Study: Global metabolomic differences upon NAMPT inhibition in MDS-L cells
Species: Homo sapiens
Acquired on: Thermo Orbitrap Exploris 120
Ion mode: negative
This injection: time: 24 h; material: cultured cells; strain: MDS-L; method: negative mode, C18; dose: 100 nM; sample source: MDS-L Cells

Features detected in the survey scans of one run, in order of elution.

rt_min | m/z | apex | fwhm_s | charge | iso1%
2.08 | 810.529 | 3.1e5 | 11 | 1 | 52
2.08 | 840.576 | 2.7e5 | 11 | - | -
2.08 | 786.529 | 2.6e5 | 12 | 1 | 53
2.08 | 257.176 | 2.5e5 | 3 | - | -
2.08 | 193.087 | 2.1e5 | 2 | - | -
2.08 | 177.092 | 1.6e5 | 5 | - | -
2.08 | 421.263 | 1.2e5 | 10 | - | -
2.08 | 733.550 | 1.2e5 | 11 | - | -
2.08 | 237.150 | 9.8e4 | 4 | - | -
2.08 | 365.088 | 8.6e4 | 2 | - | -
2.08 | 585.328 | 7.9e4 | 1 | - | -
2.08 | 764.545 | 7.4e4 | 12 | - | -
2.08 | 99.009 | 6.9e4 | 4 | - | -
2.08 | 357.228 | 6.7e4 | 5 | - | -
2.08 | 503.109 | 6.5e4 | 2 | - | -
2.08 | 185.155 | 6.1e4 | 9 | - | -
2.08 | 808.512 | 5.8e4 | 7 | - | -
2.08 | 459.260 | 4.3e4 | 2 | - | -
2.08 | 389.218 | 3.5e4 | 3 | - | -
2.09 | 836.545 | 3.5e5 | 12 | - | -
2.09 | 462.257 | 3.5e5 | 3 | 2 | 49
2.09 | 114.936 | 2.3e5 | 35 | - | -
2.09 | 229.145 | 2.2e5 | 2 | - | -
2.09 | 377.201 | 1.2e5 | 2 | - | -
2.09 | 332.174 | 1.1e5 | 6 | 2 | 43
2.09 | 136.991 | 1.0e5 | 1 | - | -
2.09 | 387.286 | 9.4e4 | 2 | - | -
2.09 | 327.218 | 8.1e4 | 11 | - | -
2.09 | 89.941 | 6.0e4 | 8 | - | -
2.09 | 492.346 | 6.0e4 | 7 | - | -
2.09 | 431.177 | 5.8e4 | 6 | - | -
2.09 | 867.595 | 5.5e4 | 2 | - | -
2.09 | 472.258 | 5.1e4 | 2 | - | -
2.09 | 535.275 | 4.6e4 | 3 | - | -
2.09 | 357.123 | 2.9e5 | 15 | - | -
2.09 | 834.529 | 2.8e5 | 11 | - | -
2.09 | 812.545 | 2.1e5 | 11 | 1 | 58
2.09 | 384.174 | 6.3e4 | 4 | - | -
2.09 | 157.051 | 5.8e4 | 11 | - | -
2.09 | 427.234 | 5.8e4 | 2 | - | -
2.09 | 269.139 | 4.8e4 | 2 | - | -
2.10 | 804.576 | 2.0e5 | 11 | - | -
2.10 | 283.191 | 1.7e5 | 3 | - | -
2.10 | 478.390 | 1.3e5 | 10 | 1 | 51
2.10 | 445.186 | 9.9e4 | 2 | - | -
2.10 | 197.118 | 7.9e4 | 2 | - | -
2.10 | 315.254 | 7.9e4 | 4 | - | -
2.10 | 794.547 | 7.5e4 | 9 | - | -
2.10 | 817.579 | 6.9e4 | 9 | - | -
2.10 | 95.025 | 5.9e4 | 15 | - | -
2.10 | 299.187 | 5.8e4 | 6 | - | -
2.10 | 747.566 | 5.4e4 | 9 | - | -
2.10 | 423.145 | 5.3e4 | 7 | - | -
2.10 | 732.482 | 5.0e4 | 6 | - | -
2.10 | 259.082 | 3.7e4 | 3 | - | -
2.10 | 841.580 | 1.5e5 | 9 | 1 | 37
2.10 | 866.592 | 1.3e5 | 6 | - | -
2.10 | 212.075 | 1.3e5 | 2 | - | -
2.10 | 791.564 | 1.1e5 | 8 | - | -
2.10 | 497.168 | 9.4e4 | 13 | - | -
2.10 | 910.553 | 8.9e4 | 5 | - | -
2.10 | 738.508 | 8.1e4 | 10 | 1 | 43
2.10 | 761.582 | 7.8e4 | 9 | - | -
2.10 | 371.226 | 7.4e4 | 12 | - | -
2.10 | 372.139 | 7.0e4 | 2 | - | -
2.10 | 506.137 | 6.4e4 | 2 | - | -
2.10 | 301.202 | 5.5e4 | 3 | - | -
2.10 | 330.292 | 4.8e4 | 3 | - | -
2.10 | 165.041 | 4.4e4 | 3 | - | -
2.10 | 86.025 | 4.4e4 | 3 | - | -
2.10 | 475.254 | 4.1e4 | 2 | - | -
2.10 | 146.908 | 1.2e5 | 15 | - | -
2.10 | 412.170 | 1.0e5 | 6 | - | -
2.10 | 694.482 | 8.1e4 | 7 | - | -
2.10 | 255.160 | 5.5e4 | 4 | - | -
2.10 | 174.887 | 5.3e4 | 2 | - | -
2.10 | 211.134 | 4.5e4 | 2 | - | -
2.11 | 405.268 | 9.8e4 | 14 | - | -
2.11 | 221.067 | 7.2e4 | 4 | - | -
2.11 | 845.611 | 6.3e4 | 13 | - | -
2.11 | 795.551 | 6.2e4 | 8 | - | -
2.11 | 285.134 | 5.9e4 | 3 | - | -
2.11 | 387.239 | 4.8e4 | 2 | - | -
2.11 | 191.108 | 2.8e5 | 3 | - | -
2.11 | 417.268 | 2.4e5 | 13 | - | -
2.11 | 287.186 | 1.6e5 | 2 | - | -
2.11 | 805.579 | 9.0e4 | 12 | - | -
2.11 | 333.156 | 5.3e4 | 2 | - | -
2.11 | 199.170 | 5.2e4 | 2 | - | -
2.11 | 371.084 | 4.9e4 | 4 | - | -
2.11 | 379.244 | 4.8e4 | 4 | - | -
2.12 | 263.060 | 3.5e5 | 2 | - | -
2.12 | 195.139 | 1.8e5 | 2 | - | -
2.12 | 155.874 | 1.6e5 | 6 | - | -
2.12 | 436.283 | 1.5e5 | 5 | - | -
2.12 | 359.262 | 1.1e5 | 15 | - | -
2.12 | 264.059 | 6.6e4 | 1 | - | -
2.12 | 358.250 | 6.0e4 | 2 | - | -
2.12 | 373.223 | 5.7e4 | 8 | - | -
2.12 | 116.934 | 1.2e5 | 12 | - | -
2.12 | 222.077 | 8.0e4 | 2 | - | -
2.12 | 412.299 | 4.7e4 | 1 | - | -
2.13 | 464.315 | 8.8e4 | 6 | - | -
2.13 | 802.597 | 6.4e4 | 8 | - | -
2.13 | 158.871 | 3.7e4 | 2 | - | -
2.13 | 223.134 | 2.0e5 | 2 | - | -
2.13 | 203.108 | 1.6e5 | 2 | - | -
2.13 | 816.576 | 1.4e5 | 14 | - | -
2.13 | 429.191 | 8.7e4 | 4 | - | -
2.13 | 180.067 | 8.6e4 | 2 | - | -
2.13 | 148.907 | 7.2e4 | 11 | - | -
2.13 | 253.145 | 5.9e4 | 9 | - | -
2.13 | 157.872 | 5.3e4 | 6 | - | -
2.13 | 341.252 | 4.6e4 | 2 | - | -
2.14 | 475.198 | 8.4e4 | 4 | - | -
2.14 | 229.108 | 7.2e4 | 6 | - | -
2.14 | 257.139 | 6.5e4 | 9 | - | -
2.14 | 134.035 | 4.2e4 | 2 | - | -
2.14 | 285.207 | 2.5e5 | 2 | - | -
2.14 | 251.060 | 2.2e5 | 3 | - | -
2.14 | 249.150 | 1.9e5 | 2 | - | -
2.14 | 416.022 | 1.5e5 | 1 | - | -
2.14 | 844.607 | 1.4e5 | 7 | - | -
2.14 | 325.079 | 1.3e5 | 2 | - | -
2.14 | 297.207 | 9.3e4 | 6 | - | -
2.14 | 341.233 | 8.5e4 | 5 | - | -
2.14 | 397.226 | 7.3e4 | 2 | - | -
2.14 | 349.091 | 7.0e4 | 8 | - | -
2.14 | 521.397 | 6.3e4 | 1 | - | -
2.14 | 301.202 | 4.5e4 | 1 | - | -
2.15 | 357.247 | 2.9e5 | 11 | - | -
2.15 | 257.176 | 2.0e5 | 2 | - | -
2.15 | 219.103 | 1.8e5 | 2 | - | -
2.15 | 160.038 | 8.3e4 | 49 | - | -
2.15 | 418.271 | 5.8e4 | 4 | - | -
2.15 | 153.869 | 4.3e4 | 2 | - | -
2.15 | 448.175 | 3.4e5 | 2 | - | -
2.15 | 371.244 | 2.3e5 | 2 | - | -
2.15 | 489.213 | 2.0e5 | 5 | 1 | 25
2.15 | 339.181 | 5.5e4 | 4 | - | -
2.15 | 239.126 | 4.0e5 | 2 | - | -
2.15 | 241.181 | 3.9e5 | 6 | 1 | 24
2.15 | 311.117 | 2.1e5 | 15 | - | -
2.15 | 225.111 | 1.9e5 | 2 | - | -
2.15 | 422.151 | 1.4e5 | 7 | - | -
2.15 | 227.202 | 1.3e5 | 8 | - | -
2.15 | 774.528 | 9.1e4 | 11 | - | -
2.15 | 747.517 | 9.0e4 | 9 | - | -
2.15 | 299.150 | 6.5e4 | 5 | - | -
2.15 | 71.014 | 6.4e4 | 7 | - | -
2.15 | 859.534 | 6.4e4 | 12 | - | -
2.15 | 385.179 | 6.2e4 | 2 | - | -
2.15 | 433.151 | 5.8e4 | 2 | - | -
2.15 | 714.508 | 5.4e4 | 4 | - | -
2.15 | 239.165 | 5.3e4 | 2 | - | -
2.16 | 835.533 | 2.6e5 | 17 | - | -
2.16 | 451.291 | 2.4e5 | 5 | - | -
2.16 | 479.118 | 2.2e5 | 4 | - | -
2.16 | 597.368 | 1.6e5 | 4 | 1 | 40
2.16 | 616.462 | 1.3e5 | 1 | - | -
2.16 | 476.192 | 1.2e5 | 2 | - | -
2.16 | 387.239 | 1.2e5 | 1 | - | -
2.16 | 137.892 | 1.2e5 | 8 | - | -
2.16 | 510.263 | 1.1e5 | 6 | - | -
2.16 | 489.147 | 1.1e5 | 5 | - | -
2.16 | 883.534 | 8.4e4 | 5 | - | -
2.16 | 404.328 | 7.8e4 | 5 | - | -
2.16 | 173.082 | 6.0e4 | 3 | - | -
2.16 | 817.579 | 5.9e4 | 2 | - | -
2.16 | 446.242 | 3.1e5 | 13 | - | -
2.16 | 503.163 | 2.0e5 | 8 | - | -
2.16 | 421.299 | 1.9e5 | 8 | - | -
2.16 | 339.236 | 1.8e5 | 12 | - | -
2.16 | 243.160 | 1.1e5 | 6 | - | -
2.16 | 615.360 | 1.0e5 | 4 | - | -
2.16 | 551.362 | 8.9e4 | 2 | - | -
2.16 | 565.396 | 8.4e4 | 2 | - | -
2.16 | 285.083 | 8.2e4 | 5 | - | -
2.16 | 468.234 | 7.4e4 | 6 | - | -
2.16 | 345.283 | 6.7e4 | 3 | - | -
2.16 | 248.582 | 6.6e4 | 2 | - | -
2.16 | 361.010 | 4.7e4 | 2 | - | -
2.17 | 343.267 | 1.8e5 | 12 | - | -
2.17 | 604.461 | 1.5e5 | 1 | - | -
2.17 | 506.137 | 1.1e5 | 8 | - | -
2.17 | 765.527 | 7.4e4 | 11 | - | -
2.17 | 146.035 | 7.8e4 | 2 | - | -
2.18 | 611.329 | 1.3e5 | 4 | - | -
2.18 | 413.166 | 1.3e5 | 6 | - | -
2.18 | 444.198 | 8.7e4 | 13 | - | -
2.18 | 431.176 | 7.1e4 | 4 | - | -
2.18 | 417.212 | 6.1e4 | 1 | - | -
2.18 | 199.098 | 5.3e4 | 3 | - | -
2.18 | 135.895 | 3.6e5 | 7 | - | -
2.18 | 352.202 | 3.0e5 | 10 | - | -
2.18 | 467.232 | 2.7e5 | 15 | - | -
2.18 | 277.181 | 2.6e5 | 1 | - | -
2.18 | 404.292 | 2.0e5 | 3 | - | -
2.18 | 169.123 | 2.0e5 | 3 | - | -
2.18 | 412.171 | 1.7e5 | 7 | - | -
2.18 | 253.181 | 1.7e5 | 2 | - | -
2.18 | 132.900 | 1.4e5 | 8 | - | -
2.18 | 435.278 | 1.4e5 | 14 | - | -
2.18 | 384.174 | 1.3e5 | 2 | - | -
2.18 | 307.078 | 1.1e5 | 2 | - | -
2.18 | 445.247 | 7.2e4 | 2 | - | -
2.18 | 523.216 | 7.2e4 | 2 | - | -
2.18 | 724.525 | 6.7e4 | 9 | - | -
2.18 | 371.065 | 5.2e4 | 2 | - | -
2.19 | 194.082 | 2.2e5 | 2 | - | -
2.19 | 329.233 | 9.6e4 | 8 | - | -
2.19 | 173.082 | 9.3e4 | 1 | - | -
2.19 | 387.275 | 8.2e4 | 11 | - | -
2.19 | 227.129 | 5.8e4 | 2 | - | -
2.19 | 377.299 | 3.8e5 | 13 | - | -
2.19 | 509.261 | 2.6e5 | 5 | - | -
2.19 | 617.482 | 1.9e5 | 4 | - | -
2.19 | 450.297 | 1.5e5 | 7 | - | -
2.19 | 387.294 | 1.4e5 | 6 | - | -
2.19 | 422.150 | 1.2e5 | 2 | - | -
2.19 | 360.193 | 8.9e4 | 2 | - | -
2.19 | 539.325 | 8.4e4 | 2 | - | -
2.19 | 392.292 | 7.9e4 | 4 | - | -
2.19 | 73.030 | 7.8e4 | 6 | - | -
2.19 | 115.077 | 7.4e4 | 2 | - | -
2.19 | 677.449 | 7.1e4 | 4 | 1 | 55
2.19 | 587.239 | 6.7e4 | 2 | - | -
2.19 | 100.934 | 6.7e4 | 3 | - | -
2.19 | 301.129 | 5.8e4 | 3 | - | -
2.19 | 122.024 | 5.4e4 | 2 | - | -
2.19 | 257.212 | 3.2e5 | 3 | - | -
2.19 | 403.325 | 2.7e5 | 12 | - | -
2.19 | 469.293 | 2.3e5 | 7 | - | -
2.19 | 361.278 | 2.0e5 | 5 | - | -
2.19 | 611.402 | 1.8e5 | 3 | 1 | 35
2.19 | 535.403 | 1.6e5 | 7 | - | -
2.19 | 455.267 | 1.3e5 | 8 | - | -
2.19 | 653.358 | 1.3e5 | 9 | - | -
2.19 | 580.339 | 1.1e5 | 4 | - | -
2.19 | 363.185 | 1.0e5 | 11 | - | -
2.19 | 407.283 | 9.6e4 | 8 | - | -
2.19 | 289.087 | 9.6e4 | 2 | - | -
2.19 | 385.260 | 8.8e4 | 2 | - | -
2.19 | 545.264 | 8.5e4 | 9 | - | -
2.19 | 222.125 | 8.1e4 | 2 | - | -
2.19 | 87.045 | 7.6e4 | 3 | - | -
2.19 | 481.302 | 7.3e4 | 9 | - | -
2.19 | 345.155 | 7.3e4 | 5 | - | -
2.19 | 565.245 | 6.5e4 | 1 | - | -
2.19 | 161.100 | 6.0e4 | 2 | - | -
2.19 | 135.043 | 5.9e4 | 5 | - | -
2.19 | 275.150 | 4.8e4 | 1 | - | -
2.20 | 405.304 | 2.7e5 | 11 | - | -
2.20 | 143.991 | 8.7e4 | 2 | - | -
2.20 | 253.217 | 7.6e4 | 15 | - | -
2.20 | 241.217 | 1.5e5 | 11 | - | -
2.20 | 381.195 | 1.5e5 | 11 | - | -
2.20 | 378.294 | 1.2e5 | 12 | - | -
2.20 | 405.286 | 1.1e5 | 11 | - | -
2.20 | 585.528 | 9.4e4 | 4 | - | -
2.20 | 309.207 | 6.6e4 | 3 | - | -
2.20 | 199.134 | 6.3e4 | 2 | - | -
2.20 | 805.579 | 6.2e4 | 3 | - | -
2.21 | 865.502 | 3.1e5 | 2 | 1 | 59
2.21 | 426.187 | 2.9e5 | 9 | 1 | 23
2.21 | 579.357 | 1.9e5 | 2 | - | -
2.21 | 385.171 | 7.9e4 | 11 | - | -
2.21 | 489.269 | 7.7e4 | 9 | - | -
2.21 | 311.223 | 2.7e5 | 4 | - | -
2.21 | 426.877 | 2.6e5 | 1 | - | -
2.21 | 432.868 | 2.4e5 | 2 | - | -
2.21 | 318.905 | 1.9e5 | 2 | - | -
2.21 | 490.892 | 1.9e5 | 2 | - | -
2.21 | 316.908 | 1.7e5 | 1 | - | -
2.21 | 281.249 | 1.2e5 | 10 | - | -
2.21 | 474.879 | 1.2e5 | 2 | - | -
2.21 | 258.216 | 9.5e4 | 2 | - | -
2.21 | 395.239 | 9.0e4 | 6 | - | -
2.21 | 486.898 | 7.9e4 | 2 | - | -
2.22 | 488.895 | 2.3e5 | 1 | - | -
2.22 | 464.850 | 1.2e5 | 2 | - | -
2.22 | 393.313 | 1.0e5 | 8 | - | -
2.22 | 160.038 | 7.8e4 | 3 | - | -
2.22 | 420.153 | 3.3e5 | 7 | - | -
2.22 | 160.936 | 3.2e5 | 6 | - | -
2.22 | 351.231 | 2.9e5 | 2 | - | -
2.22 | 419.283 | 2.6e5 | 3 | - | -
2.22 | 171.103 | 2.3e5 | 11 | - | -
2.22 | 165.041 | 1.1e5 | 2 | - | -
2.22 | 466.848 | 1.0e5 | 2 | - | -
2.22 | 174.887 | 9.1e4 | 8 | - | -
2.22 | 345.283 | 8.0e4 | 5 | - | -
2.23 | 641.358 | 3.3e5 | 3 | 1 | 62
2.23 | 293.153 | 2.5e5 | 2 | - | -
2.23 | 145.051 | 2.2e5 | 2 | - | -
2.23 | 355.153 | 2.1e5 | 2 | - | -
2.23 | 299.223 | 1.7e5 | 2 | - | -
2.23 | 472.258 | 1.6e5 | 6 | - | -
2.23 | 421.182 | 1.5e5 | 2 | - | -
2.23 | 764.523 | 1.4e5 | 6 | - | -
2.23 | 615.503 | 1.3e5 | 2 | - | -
2.23 | 448.167 | 1.1e5 | 14 | - | -
2.23 | 219.088 | 8.6e4 | 13 | - | -
2.23 | 724.526 | 7.8e4 | 5 | - | -
2.23 | 342.153 | 3.8e5 | 2 | - | -
2.23 | 513.435 | 2.1e5 | 2 | 1 | 32
2.23 | 93.021 | 1.4e5 | 44 | - | -
2.23 | 397.093 | 1.1e5 | 2 | - | -
2.23 | 95.025 | 1.0e5 | 4 | - | -
2.23 | 481.115 | 9.7e4 | 4 | - | -
2.23 | 862.553 | 8.8e4 | 9 | - | -
2.23 | 261.985 | 8.1e4 | 5 | - | -
2.23 | 317.125 | 6.6e4 | 4 | - | -
2.24 | 348.203 | 3.2e5 | 10 | - | -
2.24 | 346.260 | 2.7e5 | 1 | - | -
2.24 | 349.055 | 2.1e5 | 2 | - | -
2.24 | 447.170 | 1.7e5 | 11 | - | -
2.24 | 702.597 | 1.1e5 | 9 | - | -
2.24 | 521.397 | 1.0e5 | 2 | - | -
2.24 | 498.263 | 9.9e4 | 4 | - | -
2.24 | 85.030 | 8.0e4 | 8 | - | -
2.24 | 145.027 | 5.2e4 | 3 | - | -
2.24 | 392.317 | 2.1e5 | 16 | - | -
2.24 | 411.234 | 1.7e5 | 7 | - | -
2.24 | 136.863 | 1.7e5 | 4 | - | -
2.24 | 565.387 | 1.6e5 | 2 | - | -
2.24 | 308.198 | 1.3e5 | 7 | - | -
2.24 | 738.508 | 1.2e5 | 4 | - | -
2.24 | 859.534 | 1.2e5 | 4 | - | -
2.24 | 438.253 | 1.1e5 | 4 | - | -
2.24 | 601.451 | 1.1e5 | 2 | - | -
2.24 | 413.167 | 1.1e5 | 2 | - | -
2.24 | 399.252 | 1.0e5 | 8 | - | -
2.24 | 447.236 | 9.7e4 | 6 | - | -
2.24 | 99.045 | 9.6e4 | 5 | - | -
2.24 | 590.268 | 8.3e4 | 9 | - | -
2.24 | 612.386 | 7.9e4 | 16 | - | -
2.24 | 495.318 | 7.6e4 | 14 | - | -
2.24 | 501.110 | 7.6e4 | 4 | - | -
2.24 | 663.469 | 6.6e4 | 2 | - | -
2.24 | 345.155 | 6.1e4 | 3 | - | -
2.24 | 724.988 | 1.5e5 | 4 | - | -
2.24 | 404.328 | 6.5e4 | 1 | - | -
2.24 | 167.837 | 5.9e4 | 4 | - | -
2.24 | 221.082 | 5.9e4 | 13 | - | -
2.25 | 417.172 | 8.8e4 | 8 | - | -
2.25 | 199.098 | 6.7e4 | 9 | - | -
2.25 | 253.142 | 3.6e5 | 2 | - | -
2.25 | 342.173 | 2.4e5 | 11 | 1 | 30
2.25 | 867.518 | 2.1e5 | 3 | 1 | 49
2.25 | 861.550 | 1.8e5 | 6 | - | -
2.25 | 579.412 | 1.8e5 | 1 | - | -
2.25 | 450.271 | 1.6e5 | 4 | - | -
2.25 | 241.108 | 1.3e5 | 2 | - | -
2.25 | 521.219 | 1.2e5 | 6 | - | -
2.25 | 239.126 | 1.1e5 | 2 | - | -
2.25 | 315.145 | 6.7e4 | 5 | - | -
2.25 | 373.297 | 6.3e4 | 3 | - | -
2.26 | 312.172 | 3.4e5 | 17 | - | -
2.26 | 463.166 | 2.4e5 | 1 | - | -
2.26 | 767.543 | 2.3e5 | 15 | - | -
2.26 | 397.254 | 2.1e5 | 5 | - | -
2.26 | 909.550 | 1.8e5 | 5 | - | -
2.26 | 749.532 | 1.7e5 | 4 | - | -
2.26 | 256.236 | 1.7e5 | 11 | - | -
2.26 | 911.565 | 1.7e5 | 7 | - | -
2.26 | 712.485 | 1.3e5 | 3 | 2 | 109
2.26 | 248.582 | 1.2e5 | 12 | - | -
2.26 | 213.077 | 1.0e5 | 11 | - | -
2.26 | 367.358 | 1.0e5 | 7 | - | -
2.26 | 775.549 | 9.3e4 | 6 | - | -
2.26 | 269.249 | 8.3e4 | 1 | - | -
2.26 | 587.239 | 8.3e4 | 5 | - | -
2.26 | 468.234 | 8.2e4 | 3 | - | -
2.26 | 510.263 | 7.2e4 | 12 | - | -
2.26 | 565.246 | 7.0e4 | 10 | - | -
2.26 | 245.067 | 6.2e4 | 43 | - | -
2.26 | 699.478 | 1.7e5 | 6 | 2 | 70
2.26 | 888.567 | 1.7e5 | 6 | 1 | 48
2.26 | 388.155 | 1.2e5 | 1 | - | -
2.26 | 78.959 | 8.0e4 | 5 | - | -
2.26 | 645.532 | 7.9e4 | 2 | - | -
2.26 | 765.527 | 6.9e4 | 6 | - | -
2.26 | 71.014 | 6.6e4 | 4 | - | -
2.26 | 312.823 | 4.8e4 | 1 | - | -
2.27 | 329.288 | 3.4e5 | 14 | - | -
2.27 | 185.155 | 3.1e5 | 1 | - | -
2.27 | 418.344 | 2.8e5 | 11 | - | -
2.27 | 401.141 | 2.1e5 | 11 | - | -
2.27 | 379.244 | 1.7e5 | 7 | - | -
2.27 | 241.072 | 1.4e5 | 7 | - | -
2.27 | 433.167 | 1.1e5 | 5 | - | -
2.27 | 239.165 | 8.9e4 | 2 | - | -
2.27 | 813.549 | 8.8e4 | 5 | - | -
2.27 | 307.205 | 7.7e4 | 2 | - | -
2.27 | 317.161 | 7.6e4 | 11 | - | -
2.27 | 299.149 | 7.6e4 | 6 | - | -
2.27 | 397.226 | 1.7e5 | 6 | - | -
2.27 | 115.040 | 1.4e5 | 8 | - | -
2.27 | 455.268 | 1.4e5 | 5 | - | -
